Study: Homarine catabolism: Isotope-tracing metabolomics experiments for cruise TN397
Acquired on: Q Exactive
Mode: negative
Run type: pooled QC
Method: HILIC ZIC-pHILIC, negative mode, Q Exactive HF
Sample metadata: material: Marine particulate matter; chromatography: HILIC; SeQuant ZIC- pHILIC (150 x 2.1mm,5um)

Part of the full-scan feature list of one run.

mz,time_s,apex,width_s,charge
61.9871,1334,9.4e5,10,-
80.9640,1334,7.1e5,25,-
61.0169,1338,6.5e5,5,-
90.9702,1341,1.7e6,71,-
76.9868,1341,5.8e5,6,-
83.0239,1342,3.4e6,218,-
68.0130,1342,1.4e6,41,1
92.0243,1342,1.2e6,60,-
145.0511,1342,9.0e5,40,-
136.0507,1342,8.8e5,46,1
122.0349,1342,8.7e5,16,1
148.0508,1342,8.0e5,45,1
82.0287,1342,7.9e5,26,-
120.0557,1342,7.4e5,20,-
134.0350,1342,6.7e5,38,-
163.0618,1342,6.4e5,43,1
110.0349,1342,5.7e5,40,-
132.0558,1343,1.3e6,97,-
105.0447,1343,7.9e5,95,-
131.0354,1343,7.5e5,10,1
90.0086,1343,6.1e5,21,-
80.9640,1345,7.3e5,13,-
61.9871,1347,9.2e5,31,-
61.0166,1351,8.8e5,6,-
120.0557,1352,5.7e5,15,1
80.9640,1357,6.7e5,11,-
107.0240,1363,5.9e5,40,-
122.0349,1371,8.6e5,7,-
76.9868,1372,6.7e5,7,-
132.9834,1381,8.7e5,92,-
132.9834,1393,1.2e6,60,-
76.9902,1393,7.6e5,42,-
62.9961,1394,3.9e6,6,-
75.9934,1397,7.0e5,65,-
74.9926,1398,4.9e6,365,-
61.0166,1398,6.2e5,14,-
61.0167,1408,6.3e5,5,-
122.0349,1410,6.5e5,16,-
98.0236,1410,6.4e5,22,-
94.9795,1418,1.2e6,85,-
